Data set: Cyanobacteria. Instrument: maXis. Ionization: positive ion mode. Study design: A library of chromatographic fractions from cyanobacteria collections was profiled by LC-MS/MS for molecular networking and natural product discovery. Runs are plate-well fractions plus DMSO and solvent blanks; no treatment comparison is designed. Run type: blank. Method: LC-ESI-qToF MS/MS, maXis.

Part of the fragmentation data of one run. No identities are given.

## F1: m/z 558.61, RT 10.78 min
mz,intensity
52.04,30
105.07,29
126.51,37
158.96,34
226.95,24
235.14,24
265.18,31
286.96,29
300.28,28
352.89,29
354.90,30
357.14,24
422.88,40
423.26,25
447.71,24
491.97,30
517.42,30
538.54,26
554.89,25
556.53,30
558.45,26
558.56,100

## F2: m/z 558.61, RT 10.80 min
mz,intensity
64.46,18
147.11,19
206.01,19
221.93,21
226.95,18
259.01,15
284.91,16
349.38,17
352.78,18
352.91,19
356.90,17
362.92,15
402.89,21
422.93,17
424.90,15
482.54,17
513.70,20
524.38,17
528.04,18
555.37,23
556.72,18
558.56,100

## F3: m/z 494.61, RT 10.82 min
mz,intensity
90.98,2
158.96,1
176.96,1
178.90,1
226.95,9
228.95,1
240.91,1
242.28,2
270.31,2
290.48,1
294.93,2
318.80,1
360.42,1
362.92,3
455.33,1
469.81,1
489.87,1
492.51,1
492.55,3
494.41,2
494.57,100
494.77,1

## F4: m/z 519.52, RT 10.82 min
mz,intensity
179.05,3
209.09,3
226.95,2
245.09,3
258.16,3
263.13,3
270.32,8
284.33,3
359.62,2
366.40,2
377.16,3
407.80,3
454.04,3
465.91,3
484.29,3
495.81,3
516.30,3
517.31,3
517.37,3
517.56,3
519.47,100
519.84,3

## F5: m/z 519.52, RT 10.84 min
mz,intensity
90.98,1
146.12,1
158.96,1
216.93,1
255.06,1
270.32,2
271.32,1
285.93,1
316.14,1
340.78,1
347.98,1
362.04,1
385.14,1
443.40,1
479.33,1
513.12,1
516.36,1
517.37,1
517.46,5
517.53,1
519.28,1
519.48,100

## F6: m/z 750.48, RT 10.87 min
mz,intensity
142.94,12
164.92,13
216.91,7
226.95,22
232.91,7
303.22,7
323.17,7
430.91,10
495.56,10
578.73,7
593.82,7
617.40,8
685.37,23
709.38,100
710.39,47
711.38,52
712.38,21
713.41,10
714.91,7
748.63,9
750.40,14
750.66,19

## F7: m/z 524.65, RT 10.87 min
mz,intensity
184.89,3
270.31,3
271.32,2
320.86,4
521.48,8
522.60,100
524.61,18

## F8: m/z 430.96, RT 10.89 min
mz,intensity
45.69,3
90.98,3
141.24,4
151.49,5
157.56,3
158.96,11
186.53,4
226.95,100
230.09,3
250.89,4
294.94,5
303.07,3
320.86,3
385.35,3
387.16,5
390.44,4
428.31,6
428.77,3
429.24,3
429.31,10
431.19,3
431.28,7

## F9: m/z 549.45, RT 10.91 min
mz,intensity
103.24,4
142.94,59
157.00,5
158.96,4
207.01,5
212.24,4
226.95,7
242.93,5
264.99,4
298.34,5
381.15,4
474.28,4
486.24,4
521.42,4
546.20,5
546.49,14
547.35,5
547.50,100
547.80,4
547.84,4
549.39,29
549.50,9

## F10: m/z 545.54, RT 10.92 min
mz,intensity
67.33,8
112.13,8
128.83,9
142.94,57
151.15,12
177.11,8
180.98,10
226.95,10
359.14,8
388.86,8
410.76,8
467.54,9
489.51,8
507.49,9
529.48,8
540.86,8
543.34,10
543.38,13
543.41,20
543.56,9
545.36,19
545.49,100

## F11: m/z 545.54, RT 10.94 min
mz,intensity
123.12,19
135.05,16
142.94,50
225.83,16
226.95,17
304.98,19
331.76,15
336.89,18
343.16,17
362.93,16
363.94,20
397.27,16
432.76,18
446.40,16
463.18,15
479.80,17
543.38,25
543.52,16
545.36,48
545.40,27
545.49,100
545.60,17

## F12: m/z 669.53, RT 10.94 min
mz,intensity
146.12,15
158.96,17
186.13,12
216.92,12
226.95,37
283.26,17
294.93,11
362.93,15
364.92,10
388.25,11
431.91,14
432.94,10
462.83,11
534.79,10
557.88,12
604.34,11
605.40,12
606.54,13
630.46,13
666.98,12
667.55,18
669.47,100

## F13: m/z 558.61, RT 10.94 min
mz,intensity
78.60,31
158.96,58
184.90,25
218.91,26
226.95,27
230.93,25
268.97,30
274.68,28
276.15,28
352.90,26
353.06,21
357.14,25
454.27,22
476.72,23
487.42,23
489.46,21
489.87,21
490.31,24
555.52,24
556.84,23
558.37,23
558.55,100

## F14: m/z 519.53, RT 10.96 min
mz,intensity
188.08,1
216.93,1
226.95,1
266.28,1
270.28,2
280.16,1
304.32,1
305.04,1
324.07,1
371.29,1
383.10,1
415.11,1
445.76,1
483.81,1
510.89,1
516.35,1
516.67,1
517.46,40
517.54,2
519.37,1
519.48,100
519.83,1

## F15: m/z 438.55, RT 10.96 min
mz,intensity
189.97,5
209.91,5
214.25,7
226.95,5
235.78,6
285.15,4
301.17,6
311.92,6
321.86,5
356.44,4
361.33,5
371.16,14
372.17,4
391.32,6
395.17,5
438.44,6
438.50,100
438.59,4

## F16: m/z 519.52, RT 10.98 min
mz,intensity
96.32,3
135.06,2
184.63,2
252.88,2
270.27,2
270.32,6
276.75,2
312.86,2
320.88,3
378.13,2
383.13,2
388.35,2
425.09,4
448.77,2
455.46,3
501.90,2
517.36,4
517.46,74
517.80,2
519.31,3
519.48,100
519.56,4

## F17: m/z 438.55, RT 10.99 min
mz,intensity
115.06,5
135.01,5
150.03,5
171.14,6
175.04,7
185.89,5
214.25,6
243.30,7
270.31,5
289.02,7
301.18,5
301.21,5
322.86,5
344.18,5
357.17,5
362.09,6
371.17,8
404.10,5
438.24,6
438.30,7
438.35,10
438.50,100

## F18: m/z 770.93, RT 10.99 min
mz,intensity
135.10,11
158.97,34
226.95,100
263.13,12
294.93,12
362.92,15
372.95,11
430.91,34
431.92,15
438.51,14
498.90,33
564.50,13
566.89,41
634.88,14
668.57,17
669.59,11
702.86,12
707.49,13
768.60,11
768.65,12
770.70,18
770.86,15

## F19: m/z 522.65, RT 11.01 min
mz,intensity
184.89,2
226.95,1
254.28,1
270.28,1
270.32,1
271.32,1
288.92,1
388.85,2
451.43,1
464.52,1
475.31,1
495.25,1
518.46,1
519.21,1
519.47,12
519.56,1
520.22,1
520.48,12
520.58,2
522.49,1
522.60,100
522.74,1

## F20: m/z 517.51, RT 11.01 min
mz,intensity
107.97,4
164.04,3
199.93,3
212.97,4
228.23,3
229.21,4
242.92,3
312.00,3
312.82,3
320.87,4
351.18,3
448.76,4
457.28,3
463.49,3
511.66,3
514.31,4
514.53,4
515.36,10
515.53,4
517.27,4
517.36,5
517.46,100

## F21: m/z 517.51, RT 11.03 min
mz,intensity
107.97,3
125.14,3
176.93,2
216.93,2
226.95,6
227.96,2
242.92,4
243.94,4
251.96,3
277.18,2
329.22,3
397.29,2
447.90,3
454.40,3
455.26,3
494.82,2
515.36,8
515.40,6
515.45,3
515.54,3
517.37,5
517.46,100

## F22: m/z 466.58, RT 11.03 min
mz,intensity
158.96,6
184.89,5
226.95,12
242.28,5
243.94,6
388.36,8
395.15,5
397.13,6
400.81,5
463.79,5
464.51,5
466.32,11
466.53,100
466.65,6

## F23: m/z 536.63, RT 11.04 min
mz,intensity
83.31,6
244.84,7
254.28,6
265.96,7
267.10,6
268.29,6
281.01,6
282.31,6
284.30,12
315.51,6
319.78,9
332.82,6
336.93,6
391.40,6
422.46,7
430.92,6
446.89,7
471.53,7
494.71,6
533.82,6
536.47,17
536.57,100

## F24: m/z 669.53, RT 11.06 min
mz,intensity
81.08,4
142.94,4
146.00,3
150.11,3
158.96,3
226.95,15
249.15,3
272.20,5
283.27,3
306.89,3
311.30,4
362.93,11
430.91,4
533.21,4
568.74,3
604.52,4
629.45,4
634.89,4
666.99,3
669.36,4
669.46,100
669.62,4

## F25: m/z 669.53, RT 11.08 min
mz,intensity
133.09,3
158.96,5
184.70,3
226.95,9
260.92,3
264.94,4
280.18,4
311.29,8
339.11,3
352.84,3
362.92,9
387.27,3
430.91,4
434.89,3
498.90,4
583.39,3
630.46,4
631.46,3
667.03,3
667.54,5
669.46,100
669.81,3

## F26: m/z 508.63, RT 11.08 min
mz,intensity
111.03,8
176.04,7
224.48,7
226.95,7
268.30,8
271.35,7
290.57,9
306.96,7
368.11,8
371.16,16
421.24,9
440.14,9
462.16,7
467.51,7
492.55,7
504.52,8
505.52,9
506.54,17
506.58,19
508.35,9
508.44,7
508.58,100

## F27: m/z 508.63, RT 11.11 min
mz,intensity
102.47,7
135.00,7
177.67,5
226.95,7
284.30,7
284.33,6
285.31,6
307.18,8
362.92,6
366.23,5
371.17,10
373.17,6
383.51,6
395.23,6
421.63,7
441.31,8
505.51,8
506.57,13
506.71,6
508.49,6
508.58,100
508.69,7

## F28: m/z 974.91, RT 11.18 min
mz,intensity
158.96,6
164.92,7
226.95,16
232.91,7
252.82,8
307.26,6
308.95,6
362.92,28
394.36,6
430.91,25
438.49,12
455.33,6
494.56,100
494.62,10
495.57,52
496.55,12
496.58,18
498.91,16
771.52,6
838.68,6
838.84,13
974.80,19

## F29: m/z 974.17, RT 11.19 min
mz,intensity
158.96,9
226.95,40
227.96,9
269.16,5
294.94,7
362.93,13
363.93,7
430.91,11
438.51,5
494.56,100
495.57,30
496.58,11
653.28,5
702.86,13
702.92,5
703.87,7
767.45,6
770.59,5
770.85,6
838.83,5
906.83,6
971.64,5

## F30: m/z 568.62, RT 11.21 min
mz,intensity
158.96,32
188.68,15
226.95,100
243.18,11
284.30,20
294.94,23
295.94,12
296.33,12
362.93,54
363.93,12
430.91,71
431.09,11
431.91,17
498.90,28
550.55,21
551.55,12
564.51,14
565.51,70
566.51,62
566.63,36
566.88,11
568.56,23

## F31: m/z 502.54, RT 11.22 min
mz,intensity
70.80,2
158.96,8
184.89,3
209.16,2
226.95,7
227.95,4
243.96,3
252.88,2
300.79,2
320.87,4
321.86,2
375.38,2
388.85,3
388.92,2
439.18,2
467.59,2
495.74,3
499.38,2
500.52,12
500.78,2
502.35,3
502.50,100

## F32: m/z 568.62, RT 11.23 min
mz,intensity
48.49,10
158.96,54
226.95,93
254.28,9
266.29,9
282.31,16
294.32,10
294.94,19
324.38,9
362.92,54
363.92,10
430.91,100
498.91,16
533.85,10
564.50,18
565.33,10
565.51,69
565.63,14
566.51,38
566.62,25
568.28,13
568.57,24

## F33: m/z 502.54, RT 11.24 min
mz,intensity
140.13,3
184.89,5
226.95,11
227.95,4
228.96,3
320.86,9
323.88,3
388.85,3
432.93,3
434.90,3
438.33,3
456.25,3
476.35,3
493.96,3
499.51,3
500.00,3
500.31,3
500.52,13
501.04,3
502.34,4
502.38,4
502.49,100

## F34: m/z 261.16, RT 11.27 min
mz,intensity
136.64,6
137.48,8
143.34,6
143.40,7
178.99,7
179.99,6
181.00,7
188.99,10
233.71,6
258.29,6
259.02,6
259.09,7
259.12,5
259.16,6
259.28,5
260.96,6
261.13,100
261.18,6
261.24,6

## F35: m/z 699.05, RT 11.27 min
mz,intensity
50.26,12
158.96,10
226.12,12
226.95,100
227.39,8
243.21,9
311.29,9
335.07,10
362.92,24
430.91,35
431.94,9
498.91,9
560.52,10
564.51,10
566.89,42
625.88,10
630.54,9
635.06,10
695.45,13
697.03,9
698.80,11
698.99,36

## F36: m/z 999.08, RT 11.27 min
mz,intensity
93.59,6
109.84,6
158.96,11
200.98,5
226.95,20
284.30,5
294.94,6
356.14,6
407.22,5
430.92,7
494.56,8
519.47,100
520.48,27
521.49,9
522.60,22
523.59,13
524.83,7
567.55,5
849.86,6
962.44,6
994.97,6
996.69,6

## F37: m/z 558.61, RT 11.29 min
mz,intensity
165.09,11
219.19,13
226.95,17
288.92,11
294.93,11
352.89,10
353.80,11
354.89,14
362.93,13
370.75,12
372.17,11
400.22,12
420.88,11
457.34,11
508.71,11
515.00,10
516.52,11
555.58,10
555.85,18
556.51,10
558.43,11
558.56,100

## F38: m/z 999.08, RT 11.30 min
mz,intensity
130.34,9
226.95,32
268.97,9
310.91,8
353.92,8
403.87,9
412.33,9
430.92,17
447.90,8
456.84,12
495.57,16
519.48,100
520.35,7
520.48,44
521.47,10
521.50,17
522.59,35
523.60,30
524.38,8
565.35,7
566.89,8
996.63,8

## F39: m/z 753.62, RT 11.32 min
mz,intensity
146.13,7
158.96,9
164.92,10
226.95,19
232.91,9
277.15,6
300.90,11
314.28,8
397.93,6
495.56,12
497.31,28
617.36,8
617.40,8
685.36,13
685.70,7
709.38,20
710.39,16
711.38,19
750.64,6
751.66,6
753.55,100
753.67,16

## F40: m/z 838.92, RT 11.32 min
mz,intensity
158.96,10
181.39,10
226.95,100
227.95,9
362.93,38
430.91,32
431.91,11
479.83,9
498.90,14
507.14,9
563.46,10
566.89,24
576.40,11
585.45,11
608.86,10
630.47,9
634.88,36
702.86,44
703.86,9
767.45,19
770.85,34
796.80,10

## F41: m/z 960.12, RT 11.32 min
mz,intensity
141.07,11
164.92,11
226.95,39
227.96,12
232.91,14
233.92,12
243.94,10
301.22,12
353.16,11
381.31,12
430.90,14
480.51,100
481.52,24
482.53,17
483.98,11
545.19,11
627.29,11
692.83,13
737.53,11
753.55,21
755.56,17
958.32,10

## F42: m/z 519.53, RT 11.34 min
mz,intensity
226.95,1
270.32,1
453.17,1
464.51,1
516.50,1
517.37,1
517.46,1
517.50,1
519.33,1
519.48,100
519.59,1

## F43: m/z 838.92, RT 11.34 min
mz,intensity
158.96,18
216.92,8
226.95,100
227.96,13
243.17,10
294.94,10
331.96,7
430.91,27
563.50,7
566.89,22
573.33,8
585.48,7
586.46,10
634.88,11
644.45,7
657.89,8
688.72,7
702.87,22
747.24,7
753.54,8
779.58,8
838.54,12

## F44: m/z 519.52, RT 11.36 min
mz,intensity
225.24,1
243.95,1
270.31,2
271.33,1
301.17,1
320.82,1
330.75,1
330.83,1
338.33,1
397.17,1
505.95,1
516.36,1
516.51,1
517.37,1
517.45,2
517.52,2
519.19,1
519.25,1
519.33,1
519.39,1
519.47,100
519.79,1

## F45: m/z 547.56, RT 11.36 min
mz,intensity
123.12,2
142.94,15
160.94,2
265.81,3
270.93,2
385.77,2
430.86,2
450.86,3
454.71,2
476.35,2
481.27,2
482.26,2
502.34,2
511.34,2
544.54,2
545.37,7
545.40,4
545.51,2
545.58,2
547.37,3
547.50,100
547.59,2

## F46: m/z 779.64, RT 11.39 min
mz,intensity
149.16,3
153.13,3
167.14,3
203.05,4
219.07,3
226.95,6
243.08,4
313.28,6
325.10,3
339.28,5
354.08,3
494.56,3
497.30,20
498.31,8
522.61,3
523.32,12
524.33,4
698.48,4
777.58,6
777.67,4
779.56,100
779.74,3

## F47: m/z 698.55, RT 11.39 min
mz,intensity
158.97,7
164.92,4
226.95,16
246.87,5
272.70,4
311.29,5
362.93,8
430.50,6
430.91,15
566.89,15
609.71,5
629.45,4
631.45,7
631.55,4
632.47,6
634.88,4
695.41,4
696.00,5
696.65,5
698.38,6
698.48,100
698.62,5

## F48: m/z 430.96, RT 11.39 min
mz,intensity
90.98,5
98.03,6
98.13,5
101.06,7
146.12,7
158.96,19
184.89,5
197.35,5
226.95,100
227.95,6
267.15,6
294.93,5
318.89,5
365.02,7
373.15,5
428.29,6
429.27,5
429.32,10
429.38,6
429.45,5
431.28,7
431.35,6

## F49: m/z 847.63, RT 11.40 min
mz,intensity
158.96,11
183.13,11
226.95,20
339.12,11
443.38,12
496.33,12
497.31,13
518.27,15
523.32,10
709.38,15
778.62,10
779.56,100
780.57,40
781.57,23
783.43,13
843.70,14
844.09,18
844.57,19
844.71,17
844.75,16
845.57,14
845.71,12

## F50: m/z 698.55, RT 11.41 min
mz,intensity
158.96,6
184.10,4
226.95,25
277.17,3
301.21,4
311.29,3
362.93,10
388.29,3
430.91,17
566.89,7
572.17,4
630.54,4
631.47,6
632.48,4
653.60,3
693.18,5
695.46,5
695.58,4
696.01,8
697.01,3
698.49,100
698.58,6

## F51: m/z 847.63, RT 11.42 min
mz,intensity
140.14,8
158.96,7
184.89,7
201.07,7
226.95,10
239.24,8
293.21,12
497.32,13
505.27,7
523.31,11
524.33,10
582.90,8
711.10,10
779.56,100
779.76,7
780.57,32
781.57,15
843.57,7
843.71,8
844.11,7
845.11,13
847.55,9

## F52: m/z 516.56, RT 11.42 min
mz,intensity
86.23,20
135.12,23
160.16,16
195.99,18
226.95,25
242.92,30
243.95,22
245.12,17
260.16,18
277.18,17
294.93,17
394.97,19
402.05,16
403.13,19
413.83,19
438.06,18
474.19,19
475.03,17
495.27,19
513.41,19
516.37,35
516.51,100

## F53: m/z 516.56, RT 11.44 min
mz,intensity
165.17,14
185.14,18
243.93,15
310.31,15
362.95,25
375.10,15
380.97,15
442.26,17
447.91,16
475.32,13
497.39,17
514.22,14
514.30,15
514.53,14
516.31,13
516.36,29
516.51,100

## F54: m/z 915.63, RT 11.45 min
mz,intensity
130.16,8
158.97,14
185.90,8
226.95,18
242.92,8
267.62,12
306.89,8
362.93,9
383.41,8
520.25,9
524.34,9
555.40,9
591.58,9
779.57,100
779.64,14
780.56,57
780.92,9
781.57,11
782.58,15
912.82,10
913.58,9
913.72,11

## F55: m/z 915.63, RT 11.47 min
mz,intensity
158.96,5
226.95,6
239.24,4
273.23,5
299.08,5
350.32,8
387.16,5
393.32,5
494.58,6
495.56,5
497.31,6
498.32,7
523.32,10
525.33,4
592.57,5
676.88,4
779.57,100
780.57,31
781.49,5
781.57,12
894.55,4
912.59,5

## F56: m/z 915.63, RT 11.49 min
mz,intensity
209.98,6
226.95,7
301.22,6
321.24,6
350.30,9
351.31,8
390.21,6
421.34,6
435.92,7
497.30,8
523.32,16
524.33,8
563.50,8
566.54,6
568.32,6
636.99,7
779.56,100
780.57,67
781.57,20
782.58,8
869.52,7
912.57,8

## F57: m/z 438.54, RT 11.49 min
mz,intensity
186.89,10
247.09,8
255.99,9
324.99,12
371.16,19
373.55,9
374.19,8
381.26,9
438.29,8
438.46,8
438.50,100

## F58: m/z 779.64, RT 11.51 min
mz,intensity
203.05,1
226.95,1
239.23,2
243.08,1
265.25,1
313.27,1
314.28,1
339.29,1
475.31,1
497.31,10
498.31,3
499.32,1
500.31,1
501.34,1
523.32,15
524.33,5
525.33,1
526.34,1
711.09,1
779.43,1
779.57,100
779.98,1

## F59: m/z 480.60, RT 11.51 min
mz,intensity
198.22,6
226.95,5
242.91,6
243.94,6
256.26,5
256.87,8
261.62,6
268.31,4
307.16,6
312.44,7
313.97,5
345.49,5
372.15,9
400.94,6
402.41,6
405.25,6
435.55,5
478.23,5
478.32,5
480.55,100
480.71,3

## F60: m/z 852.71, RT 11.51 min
mz,intensity
158.96,13
226.95,14
273.23,9
309.28,11
311.11,10
396.92,9
447.91,9
484.36,10
524.34,12
643.43,10
698.52,9
705.57,14
756.00,9
777.57,12
778.58,12
779.57,12
780.57,38
781.57,45
782.57,11
838.86,9
850.69,13
852.63,100

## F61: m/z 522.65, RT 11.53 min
mz,intensity
135.11,1
191.06,1
268.31,1
270.28,1
270.31,1
270.97,1
272.33,1
273.14,1
322.87,1
388.85,1
480.52,1
481.42,1
519.47,4
519.86,1
520.48,5
520.57,1
522.35,1
522.47,1
522.60,100
522.72,1
522.80,1
522.94,1

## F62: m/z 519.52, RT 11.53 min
mz,intensity
181.03,7
207.11,8
262.25,7
263.80,9
266.68,10
268.29,14
270.32,30
270.64,8
325.86,8
386.87,7
407.35,7
421.24,8
457.22,8
469.38,7
516.36,7
516.51,35
517.46,25
517.52,23
519.21,8
519.31,8
519.47,100
519.84,7

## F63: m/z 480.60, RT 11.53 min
mz,intensity
102.53,4
203.97,4
229.14,4
242.93,4
256.27,8
256.29,7
258.28,4
265.12,4
284.30,5
334.25,4
371.16,4
427.45,5
429.35,4
436.97,4
437.35,5
441.30,5
477.28,4
480.31,4
480.55,100
480.72,4
